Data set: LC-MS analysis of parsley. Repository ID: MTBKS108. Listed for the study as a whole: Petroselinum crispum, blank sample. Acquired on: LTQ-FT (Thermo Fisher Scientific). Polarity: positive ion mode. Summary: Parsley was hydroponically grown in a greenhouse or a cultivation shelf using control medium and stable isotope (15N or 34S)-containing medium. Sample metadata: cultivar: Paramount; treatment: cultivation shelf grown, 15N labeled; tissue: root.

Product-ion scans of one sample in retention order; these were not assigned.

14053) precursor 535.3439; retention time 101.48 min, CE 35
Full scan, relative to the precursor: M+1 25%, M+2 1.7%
+++ (over 30%): 341.383 | ++ (10 to 30%): 207.173 343.181 517.489 | + (up to 10%): 194.103 340.249 367.324 382.372 383.355 503.444

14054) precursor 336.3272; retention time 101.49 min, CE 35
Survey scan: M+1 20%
+++ (over 30%): 301.309 319.312 | + (up to 10%): 149.136 184.182 189.131 198.247 212.184 240.250 252.297 266.309

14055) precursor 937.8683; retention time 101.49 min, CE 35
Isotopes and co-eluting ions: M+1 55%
+++ (over 30%): 417.192 431.160 | ++ (10 to 30%): 435.262 449.226 669.310 | + (up to 10%): 377.393 415.196 685.698 797.360 877.630

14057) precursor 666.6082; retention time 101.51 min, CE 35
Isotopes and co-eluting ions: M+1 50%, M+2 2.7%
+++ (over 30%): 648.691 649.528 | ++ (10 to 30%): 367.224 389.382 576.968 621.394 636.165 | + (up to 10%): 415.060 499.386 593.637

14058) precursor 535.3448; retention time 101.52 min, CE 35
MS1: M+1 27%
+++ (over 30%): 341.277 | ++ (10 to 30%): 207.128 383.336 | + (up to 10%): 177.102 194.033 310.981 343.198 382.261 504.298 517.566

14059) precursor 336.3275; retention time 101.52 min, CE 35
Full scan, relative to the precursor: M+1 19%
+++ (over 30%): 301.295 319.250 | + (up to 10%): 198.183 212.258 226.243 235.216 238.275 240.233 252.238 254.246

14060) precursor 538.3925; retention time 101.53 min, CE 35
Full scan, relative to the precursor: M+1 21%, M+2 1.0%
+++ (over 30%): 299.314 520.474 | ++ (10 to 30%): 485.420 502.839 503.484 519.492 521.564 | + (up to 10%): 415.367 489.020 528.628

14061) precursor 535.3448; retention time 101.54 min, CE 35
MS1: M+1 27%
+++ (over 30%): 341.273 342.321 | ++ (10 to 30%): 207.106 370.227 384.307 518.307 | + (up to 10%): 343.212 368.331 383.283 410.474

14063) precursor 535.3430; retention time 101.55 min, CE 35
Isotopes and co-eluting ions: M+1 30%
+++ (over 30%): 341.351 | ++ (10 to 30%): 207.117 369.245 381.399 383.367 517.380 | + (up to 10%): 181.196 221.107 343.303 355.096

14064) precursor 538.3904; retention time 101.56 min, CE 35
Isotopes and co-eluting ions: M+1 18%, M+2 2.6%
+++ (over 30%): 520.537 | ++ (10 to 30%): 275.094 283.352 439.792 482.274 485.519 502.940 521.650 522.478 529.230

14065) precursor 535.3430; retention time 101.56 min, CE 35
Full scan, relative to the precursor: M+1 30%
+++ (over 30%): 207.166 341.381 342.352 | ++ (10 to 30%): 181.185 221.110 355.158 367.921 383.332 384.281 518.478

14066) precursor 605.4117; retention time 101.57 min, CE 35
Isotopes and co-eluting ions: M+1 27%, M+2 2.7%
+++ (over 30%): 411.387 587.611 | ++ (10 to 30%): 569.611 586.948 | + (up to 10%): 377.452 395.112 453.421 485.653 563.671 577.518

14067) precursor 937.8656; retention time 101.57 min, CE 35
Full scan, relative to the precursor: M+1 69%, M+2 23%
+++ (over 30%): 417.226 431.229 | ++ (10 to 30%): 434.920 448.998 669.365 790.851 793.349 904.694 919.438 920.983

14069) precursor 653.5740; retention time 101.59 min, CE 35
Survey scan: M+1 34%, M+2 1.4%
+++ (over 30%): 383.385 401.300 634.789 635.616 | ++ (10 to 30%): 201.054 271.121 355.375 369.331 389.239 521.099

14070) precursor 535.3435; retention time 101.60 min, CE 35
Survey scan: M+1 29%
+++ (over 30%): 207.154 341.295 342.359 517.471 518.529 | ++ (10 to 30%): 367.447 368.432 370.313 383.151 384.228

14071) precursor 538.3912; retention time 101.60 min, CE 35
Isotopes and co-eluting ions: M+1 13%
+++ (over 30%): 282.353 299.354 519.461 520.563 | ++ (10 to 30%): 297.928 312.974 324.302 370.337 506.876 521.319

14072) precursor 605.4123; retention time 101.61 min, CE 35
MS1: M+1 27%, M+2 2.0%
+++ (over 30%): 411.338 587.344 | + (up to 10%): 291.165 345.347 475.341 545.641 547.518 559.432 569.617 573.431

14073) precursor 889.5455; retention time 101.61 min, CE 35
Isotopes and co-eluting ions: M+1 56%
+++ (over 30%): 611.333 | ++ (10 to 30%): 610.336 861.808 | + (up to 10%): 548.546 549.545 550.883 551.495 566.323 609.429 860.970

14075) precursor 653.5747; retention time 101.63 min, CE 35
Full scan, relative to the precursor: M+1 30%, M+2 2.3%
+++ (over 30%): 383.336 635.485 | ++ (10 to 30%): 201.168 271.119 355.299 369.213 389.357 401.238 521.209 634.742

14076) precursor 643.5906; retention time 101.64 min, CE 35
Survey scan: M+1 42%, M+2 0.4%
+++ (over 30%): 327.192 523.287 608.532 626.335 627.534 | ++ (10 to 30%): 325.198 503.521 590.486 601.399 607.860

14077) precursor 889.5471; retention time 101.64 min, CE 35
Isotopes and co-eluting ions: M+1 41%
+++ (over 30%): 611.386 861.784 | ++ (10 to 30%): 610.551 | + (up to 10%): 537.379 538.298 549.314 551.446 609.353 860.817 870.731

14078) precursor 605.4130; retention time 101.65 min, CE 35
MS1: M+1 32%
+++ (over 30%): 411.347 587.518 | ++ (10 to 30%): 586.824 | + (up to 10%): 300.899 345.295 347.384 427.367 545.612 573.422 588.353

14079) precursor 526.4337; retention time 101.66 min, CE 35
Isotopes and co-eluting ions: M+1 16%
+++ (over 30%): 327.189 509.267 | ++ (10 to 30%): 508.609 | + (up to 10%): 372.335 384.189 387.425 466.526 484.802 486.401 498.500

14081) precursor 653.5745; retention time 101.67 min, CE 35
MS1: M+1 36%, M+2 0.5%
+++ (over 30%): 383.333 635.645 | ++ (10 to 30%): 200.989 215.109 355.363 369.325 389.243 401.322 521.183 634.797

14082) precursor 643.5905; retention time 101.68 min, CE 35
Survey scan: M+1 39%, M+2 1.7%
+++ (over 30%): 626.240 627.219 627.831 | ++ (10 to 30%): 224.784 397.277 517.379 563.216 608.147 | + (up to 10%): 283.319 415.316

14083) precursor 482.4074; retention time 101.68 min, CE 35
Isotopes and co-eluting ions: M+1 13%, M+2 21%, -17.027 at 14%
+++ (over 30%): 283.224 464.710 465.373 | ++ (10 to 30%): 454.125 | + (up to 10%): 253.186 256.230 322.235 436.535 441.910 473.843

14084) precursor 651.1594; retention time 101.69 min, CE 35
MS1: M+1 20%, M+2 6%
+++ (over 30%): 271.141 519.218 632.691 | ++ (10 to 30%): 633.716 | + (up to 10%): 330.362 433.133 475.334 501.126 565.205 607.143

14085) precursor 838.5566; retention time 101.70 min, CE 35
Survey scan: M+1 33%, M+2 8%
+++ (over 30%): 313.357 541.347 575.552 | ++ (10 to 30%): 337.679 565.353 820.319 | + (up to 10%): 593.323 667.385 738.152 803.730

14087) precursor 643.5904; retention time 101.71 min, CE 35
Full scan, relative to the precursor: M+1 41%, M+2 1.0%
+++ (over 30%): 626.505 | ++ (10 to 30%): 350.104 381.462 409.893 584.665 600.939 608.216 609.526 621.372 627.497

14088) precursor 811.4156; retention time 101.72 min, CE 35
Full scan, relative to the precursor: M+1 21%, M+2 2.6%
+++ (over 30%): 569.394 | ++ (10 to 30%): 568.430 | + (up to 10%): 389.320 431.487 493.384 501.458 551.413 561.561 735.493 793.512

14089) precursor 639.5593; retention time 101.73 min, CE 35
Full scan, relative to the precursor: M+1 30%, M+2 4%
+++ (over 30%): 389.396 406.964 611.691 621.626 | ++ (10 to 30%): 369.408 371.285 388.778 621.023 | + (up to 10%): 387.314 406.334

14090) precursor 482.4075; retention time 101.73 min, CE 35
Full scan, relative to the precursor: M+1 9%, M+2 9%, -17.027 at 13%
+++ (over 30%): 283.255 465.303 | ++ (10 to 30%): 464.658 | + (up to 10%): 319.378 341.185 368.383 383.135 440.356 453.255 474.430

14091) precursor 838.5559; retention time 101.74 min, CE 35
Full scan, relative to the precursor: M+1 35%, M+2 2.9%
+++ (over 30%): 313.361 337.226 541.418 565.374 575.605 820.742 | ++ (10 to 30%): 821.386 | + (up to 10%): 737.724 803.669 819.376

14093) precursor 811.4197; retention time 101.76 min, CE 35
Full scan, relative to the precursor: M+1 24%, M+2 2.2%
+++ (over 30%): 569.395 | ++ (10 to 30%): 568.447 735.472 | + (up to 10%): 389.269 431.462 493.421 501.405 551.300 581.327 793.035

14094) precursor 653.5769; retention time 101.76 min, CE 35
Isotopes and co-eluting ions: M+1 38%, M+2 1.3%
+++ (over 30%): 383.325 | ++ (10 to 30%): 201.074 215.054 355.260 369.383 384.367 389.409 401.225 635.809 636.697

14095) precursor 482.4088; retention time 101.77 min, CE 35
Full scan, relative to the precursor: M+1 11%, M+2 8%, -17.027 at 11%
+++ (over 30%): 283.157 465.290 | + (up to 10%): 320.303 331.229 437.304 438.737 440.035 442.319 454.209 464.378

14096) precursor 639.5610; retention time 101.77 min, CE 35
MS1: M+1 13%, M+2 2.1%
+++ (over 30%): 371.336 389.356 406.772 611.546 621.620 | ++ (10 to 30%): 369.332 387.139 620.999 | + (up to 10%): 341.195 563.274

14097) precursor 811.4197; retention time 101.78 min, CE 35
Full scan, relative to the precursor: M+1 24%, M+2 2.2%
+++ (over 30%): 569.300 | ++ (10 to 30%): 570.382 | + (up to 10%): 389.316 431.430 493.320 551.333 581.324 631.257 735.426 793.458

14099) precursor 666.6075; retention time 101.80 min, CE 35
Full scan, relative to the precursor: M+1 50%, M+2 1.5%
+++ (over 30%): 647.809 648.662 | ++ (10 to 30%): 649.533 | + (up to 10%): 395.222 465.163 553.826 606.369 607.678 610.672 620.422

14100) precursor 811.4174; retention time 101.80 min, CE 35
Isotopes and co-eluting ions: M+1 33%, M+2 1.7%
+++ (over 30%): 569.360 | ++ (10 to 30%): 493.356 568.567 | + (up to 10%): 389.287 431.407 535.516 551.400 631.341 735.625 793.629

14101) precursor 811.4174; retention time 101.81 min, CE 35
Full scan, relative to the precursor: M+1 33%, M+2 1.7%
+++ (over 30%): 569.325 | ++ (10 to 30%): 570.321 | + (up to 10%): 431.386 493.259 501.417 551.251 581.371 735.433 736.428 793.446

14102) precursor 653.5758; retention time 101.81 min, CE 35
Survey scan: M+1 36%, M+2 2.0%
+++ (over 30%): 383.310 401.145 | ++ (10 to 30%): 201.143 355.329 369.202 384.352 389.232 402.434 635.499 636.570

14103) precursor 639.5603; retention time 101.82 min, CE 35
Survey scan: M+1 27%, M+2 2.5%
+++ (over 30%): 371.362 389.320 407.005 611.623 621.428 | ++ (10 to 30%): 369.354 | + (up to 10%): 201.183 205.171 464.103 622.406

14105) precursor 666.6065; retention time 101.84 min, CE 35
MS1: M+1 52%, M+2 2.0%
+++ (over 30%): 648.745 | ++ (10 to 30%): 647.811 | + (up to 10%): 389.334 498.322 526.087 566.525 620.366 622.577 631.572 649.626

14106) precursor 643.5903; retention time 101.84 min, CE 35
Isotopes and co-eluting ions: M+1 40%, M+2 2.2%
+++ (over 30%): 583.620 625.409 | ++ (10 to 30%): 242.750 276.269 392.464 431.176 556.433 597.934 615.382 626.276

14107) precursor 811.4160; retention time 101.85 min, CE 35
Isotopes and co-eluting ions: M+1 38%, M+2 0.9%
+++ (over 30%): 569.340 | ++ (10 to 30%): 570.347 | + (up to 10%): 431.410 493.317 551.239 568.681 581.319 735.402 736.414 793.460

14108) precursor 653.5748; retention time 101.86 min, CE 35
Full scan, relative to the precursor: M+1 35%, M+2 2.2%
+++ (over 30%): 383.281 401.217 | ++ (10 to 30%): 201.040 215.154 355.227 369.275 384.272 389.195 635.494 636.545

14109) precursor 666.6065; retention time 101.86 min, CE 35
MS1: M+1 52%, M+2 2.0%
+++ (over 30%): 649.712 650.473 | ++ (10 to 30%): 310.365 407.090 619.445 651.714 | + (up to 10%): 308.945 573.189 621.692 637.583

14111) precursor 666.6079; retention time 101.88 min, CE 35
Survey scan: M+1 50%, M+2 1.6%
+++ (over 30%): 647.894 648.717 | ++ (10 to 30%): 550.441 649.535 | + (up to 10%): 308.249 475.162 498.512 543.443 617.653 634.412

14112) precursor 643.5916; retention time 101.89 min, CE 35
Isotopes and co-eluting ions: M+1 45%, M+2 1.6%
+++ (over 30%): 625.402 626.339 | ++ (10 to 30%): 287.009 335.415 593.350 597.512 607.567 611.306 615.408 | + (up to 10%): 616.520

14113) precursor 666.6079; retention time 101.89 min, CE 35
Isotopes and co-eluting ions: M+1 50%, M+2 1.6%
+++ (over 30%): 648.754 649.573 | ++ (10 to 30%): 621.447 631.781 | + (up to 10%): 336.202 384.304 389.263 401.201 483.558 513.376

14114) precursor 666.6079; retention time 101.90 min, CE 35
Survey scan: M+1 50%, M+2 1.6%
+++ (over 30%): 649.627 650.623 | ++ (10 to 30%): 310.146 632.668 | + (up to 10%): 283.238 412.404 547.514 591.483 622.699 639.348

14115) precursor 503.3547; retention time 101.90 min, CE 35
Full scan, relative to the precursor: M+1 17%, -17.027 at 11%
+++ (over 30%): 475.369 485.427 | ++ (10 to 30%): 181.117 191.149 281.269 293.321 307.124 391.229 437.194 486.593

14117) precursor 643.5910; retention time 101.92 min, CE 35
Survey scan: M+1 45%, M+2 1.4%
+++ (over 30%): 583.449 615.615 625.365 626.334 | ++ (10 to 30%): 556.482 597.817 607.510 611.684 616.463 | + (up to 10%): 463.711

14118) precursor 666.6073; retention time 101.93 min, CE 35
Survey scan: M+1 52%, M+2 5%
+++ (over 30%): 648.671 649.553 | + (up to 10%): 308.213 389.214 579.565 611.483 620.330 621.632 625.309 631.618

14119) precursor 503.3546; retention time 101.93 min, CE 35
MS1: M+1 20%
+++ (over 30%): 485.523 | ++ (10 to 30%): 179.173 219.175 279.052 307.208 391.362 475.542 | + (up to 10%): 446.865 461.350 474.339

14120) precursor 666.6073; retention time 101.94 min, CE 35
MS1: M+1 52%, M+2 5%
+++ (over 30%): 649.976 650.682 | ++ (10 to 30%): 310.313 417.194 | + (up to 10%): 389.820 393.394 531.642 605.171 636.398 637.856

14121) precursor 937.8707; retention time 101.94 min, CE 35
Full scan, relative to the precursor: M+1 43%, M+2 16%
+++ (over 30%): 417.309 431.229 434.980 | ++ (10 to 30%): 458.214 470.293 669.437 685.432 | + (up to 10%): 433.325 724.407 920.748

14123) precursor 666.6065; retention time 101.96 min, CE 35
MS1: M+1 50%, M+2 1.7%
+++ (over 30%): 648.776 649.535 | ++ (10 to 30%): 389.220 407.175 | + (up to 10%): 356.438 371.036 415.177 508.714 524.947 597.961

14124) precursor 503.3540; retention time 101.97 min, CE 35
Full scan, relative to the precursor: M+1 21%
+++ (over 30%): 195.063 457.662 485.320 | ++ (10 to 30%): 281.131 287.303 307.233 391.237 405.343 475.193 476.499

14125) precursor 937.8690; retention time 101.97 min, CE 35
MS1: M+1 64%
+++ (over 30%): 417.236 431.162 | + (up to 10%): 307.222 432.276 435.138 466.306 687.688 847.477 855.369 919.409

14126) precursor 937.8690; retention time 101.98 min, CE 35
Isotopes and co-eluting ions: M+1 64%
+++ (over 30%): 417.286 431.204 | ++ (10 to 30%): 416.673 435.086 449.369 685.625 | + (up to 10%): 418.102 436.116 644.527 686.860

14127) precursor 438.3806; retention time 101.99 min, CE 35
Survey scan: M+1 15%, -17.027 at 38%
+++ (over 30%): 421.303 | ++ (10 to 30%): 239.100 | + (up to 10%): 293.223 348.977 355.238 367.239 392.193 393.698 419.758 428.925

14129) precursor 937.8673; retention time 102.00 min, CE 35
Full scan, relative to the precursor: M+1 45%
+++ (over 30%): 417.275 431.025 | ++ (10 to 30%): 433.252 449.367 | + (up to 10%): 415.237 474.949 601.842 668.526 687.538 880.088

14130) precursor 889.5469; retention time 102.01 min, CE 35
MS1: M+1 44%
+++ (over 30%): 611.346 861.770 | ++ (10 to 30%): 609.309 610.430 | + (up to 10%): 549.446 550.393 551.461 566.353 856.588 860.868

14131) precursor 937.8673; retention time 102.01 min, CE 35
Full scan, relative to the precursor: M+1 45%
+++ (over 30%): 417.151 431.331 | ++ (10 to 30%): 418.264 435.258 685.526 921.693 | + (up to 10%): 432.266 458.477 686.320 897.357

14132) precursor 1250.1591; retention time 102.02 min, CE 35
+++ (over 30%): 995.723 1233.957 | ++ (10 to 30%): 981.662 1013.444 | + (up to 10%): 491.279 729.365 743.529 997.946 1021.798 1235.057

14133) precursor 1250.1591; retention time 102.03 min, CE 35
+++ (over 30%): 981.593 995.701 1233.981 | ++ (10 to 30%): 1014.147 | + (up to 10%): 783.571 827.886 909.515 999.198 1180.869 1222.937

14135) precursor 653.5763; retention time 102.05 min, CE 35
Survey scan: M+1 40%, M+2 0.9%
+++ (over 30%): 383.369 634.931 635.774 | ++ (10 to 30%): 201.009 271.124 333.312 355.382 389.379 401.179 521.178

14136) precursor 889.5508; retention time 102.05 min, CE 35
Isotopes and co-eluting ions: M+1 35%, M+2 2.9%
+++ (over 30%): 611.441 861.761 | ++ (10 to 30%): 610.349 | + (up to 10%): 537.436 549.288 550.569 551.487 609.363 856.830 860.859

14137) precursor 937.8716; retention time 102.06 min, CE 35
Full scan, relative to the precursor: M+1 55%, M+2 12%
+++ (over 30%): 417.203 431.196 | ++ (10 to 30%): 418.148 435.103 685.570 | + (up to 10%): 433.139 449.175 458.065 669.500 920.438

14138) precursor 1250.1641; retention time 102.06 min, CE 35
+++ (over 30%): 995.701 1233.965 | ++ (10 to 30%): 981.664 | + (up to 10%): 729.346 743.552 995.048 999.201 1012.791 1013.487 1014.194

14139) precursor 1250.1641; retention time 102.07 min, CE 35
+++ (over 30%): 981.773 995.679 1233.928 | ++ (10 to 30%): 1229.150 1231.167 | + (up to 10%): 495.347 991.218 1006.999 1173.677 1232.210

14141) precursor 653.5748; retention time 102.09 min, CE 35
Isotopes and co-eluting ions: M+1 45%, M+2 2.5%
+++ (over 30%): 383.405 635.655 | ++ (10 to 30%): 201.067 215.118 219.085 355.383 369.298 389.399 401.226 634.822

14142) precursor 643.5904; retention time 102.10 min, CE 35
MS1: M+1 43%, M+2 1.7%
+++ (over 30%): 595.404 626.583 627.521 | ++ (10 to 30%): 365.034 449.546 461.526 545.306 583.233 585.665 613.503

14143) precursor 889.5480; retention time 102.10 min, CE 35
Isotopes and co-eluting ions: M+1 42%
+++ (over 30%): 611.457 | ++ (10 to 30%): 610.519 861.771 | + (up to 10%): 537.949 551.358 566.469 609.373 856.604 857.716 860.866

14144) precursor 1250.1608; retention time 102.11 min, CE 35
+++ (over 30%): 995.706 1233.950 | ++ (10 to 30%): 743.508 981.822 | + (up to 10%): 491.167 729.425 997.750 999.170 1013.429 1235.148

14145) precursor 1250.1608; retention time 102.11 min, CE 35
+++ (over 30%): 729.670 981.738 995.402 996.066 1013.779 1233.901 | ++ (10 to 30%): 895.703 1146.184 1206.149 1231.745

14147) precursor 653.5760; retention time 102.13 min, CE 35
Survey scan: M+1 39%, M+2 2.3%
+++ (over 30%): 383.387 635.002 635.750 | ++ (10 to 30%): 201.138 215.070 271.077 355.371 389.411 401.207 593.397

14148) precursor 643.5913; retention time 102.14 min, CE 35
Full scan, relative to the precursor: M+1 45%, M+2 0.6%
+++ (over 30%): 626.404 627.450 | ++ (10 to 30%): 327.171 545.167 577.240 595.416 598.524 599.544 600.166 608.197

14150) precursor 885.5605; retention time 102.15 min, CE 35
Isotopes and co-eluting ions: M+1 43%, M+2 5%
+++ (over 30%): 547.401 607.283 | ++ (10 to 30%): 857.754 | + (up to 10%): 534.326 575.460 579.516 605.375 853.677 867.163

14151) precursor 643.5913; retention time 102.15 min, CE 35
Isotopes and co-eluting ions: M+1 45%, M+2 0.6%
+++ (over 30%): 627.486 | ++ (10 to 30%): 533.590 617.719 628.611 | + (up to 10%): 367.374 507.594 547.595 580.835 609.583 610.251

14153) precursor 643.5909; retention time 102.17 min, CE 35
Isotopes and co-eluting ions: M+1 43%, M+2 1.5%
+++ (over 30%): 598.744 608.305 626.272 627.415 | ++ (10 to 30%): 327.200 545.623 552.405 559.463 563.295 573.167

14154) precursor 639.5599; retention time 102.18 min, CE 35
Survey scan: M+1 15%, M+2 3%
+++ (over 30%): 389.224 611.585 621.441 | ++ (10 to 30%): 369.318 371.343 406.467 407.112 | + (up to 10%): 387.276 430.087 622.299

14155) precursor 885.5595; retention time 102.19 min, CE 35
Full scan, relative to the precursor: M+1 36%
+++ (over 30%): 547.349 607.339 | ++ (10 to 30%): 857.770 | + (up to 10%): 533.474 545.304 575.407 579.443 605.304 853.641 866.639

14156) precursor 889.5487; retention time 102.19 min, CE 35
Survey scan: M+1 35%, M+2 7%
+++ (over 30%): 611.297 612.428 | ++ (10 to 30%): 861.752 862.663 | + (up to 10%): 538.488 550.574 551.434 552.428 583.292 609.419

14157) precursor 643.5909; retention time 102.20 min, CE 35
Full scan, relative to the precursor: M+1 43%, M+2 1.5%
+++ (over 30%): 457.472 609.444 627.440 | ++ (10 to 30%): 581.789 585.474 587.646 597.913 599.452 601.601 628.400

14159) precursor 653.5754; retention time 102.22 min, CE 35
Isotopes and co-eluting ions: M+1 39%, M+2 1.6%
+++ (over 30%): 383.329 384.400 401.236 | ++ (10 to 30%): 200.983 341.181 355.333 371.308 389.358 635.516 636.484

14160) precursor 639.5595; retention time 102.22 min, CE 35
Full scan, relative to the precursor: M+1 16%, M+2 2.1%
+++ (over 30%): 389.258 406.930 611.693 621.571 | ++ (10 to 30%): 369.295 371.360 387.222 620.963 | + (up to 10%): 373.375 611.053

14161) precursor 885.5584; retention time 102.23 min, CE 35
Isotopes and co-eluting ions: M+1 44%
+++ (over 30%): 547.381 607.273 | ++ (10 to 30%): 857.708 | + (up to 10%): 545.519 575.463 579.400 605.611 825.760

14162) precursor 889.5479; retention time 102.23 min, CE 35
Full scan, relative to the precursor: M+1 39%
+++ (over 30%): 611.268 612.398 862.743 | ++ (10 to 30%): 861.654 | + (up to 10%): 538.465 550.639 551.376 552.280 609.590 829.348

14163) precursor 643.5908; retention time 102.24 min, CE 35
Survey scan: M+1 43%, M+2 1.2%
+++ (over 30%): 627.445 | ++ (10 to 30%): 628.264 | + (up to 10%): 437.366 479.471 497.289 509.256 535.535 578.164 596.861 617.457

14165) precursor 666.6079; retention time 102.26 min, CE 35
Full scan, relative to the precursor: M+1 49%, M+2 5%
+++ (over 30%): 648.023 648.624 | ++ (10 to 30%): 375.663 395.442 483.426 507.450 599.626 617.399 621.072 649.268

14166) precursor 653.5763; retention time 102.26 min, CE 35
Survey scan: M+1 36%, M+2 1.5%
+++ (over 30%): 383.333 401.367 | ++ (10 to 30%): 200.982 215.025 355.316 369.266 384.435 389.264 635.705 636.598

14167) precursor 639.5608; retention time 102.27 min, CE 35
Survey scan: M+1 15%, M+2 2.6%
+++ (over 30%): 389.349 611.544 621.525 | ++ (10 to 30%): 371.376 407.118 | + (up to 10%): 309.257 369.330 387.041 445.393 488.496

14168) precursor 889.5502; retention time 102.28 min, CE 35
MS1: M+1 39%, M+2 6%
+++ (over 30%): 611.331 612.439 | ++ (10 to 30%): 861.643 862.710 | + (up to 10%): 538.236 550.272 551.448 552.330 609.457 872.669

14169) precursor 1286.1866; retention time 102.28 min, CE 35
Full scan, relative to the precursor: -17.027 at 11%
+++ (over 30%): 531.313 1227.093 1268.760

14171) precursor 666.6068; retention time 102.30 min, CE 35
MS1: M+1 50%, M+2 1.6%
+++ (over 30%): 647.691 648.665 | ++ (10 to 30%): 336.295 448.274 522.595 536.556 631.354 638.392 649.787 | + (up to 10%): 620.177

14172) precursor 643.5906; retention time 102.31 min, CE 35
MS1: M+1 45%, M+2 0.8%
+++ (over 30%): 625.419 626.376 | + (up to 10%): 285.275 286.858 355.084 356.134 565.572 597.568 598.849 614.718

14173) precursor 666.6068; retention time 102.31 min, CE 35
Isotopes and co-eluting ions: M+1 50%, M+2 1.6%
+++ (over 30%): 649.615 | ++ (10 to 30%): 389.236 457.230 597.170 625.540 631.446 635.359 648.812 | + (up to 10%): 407.039 535.068
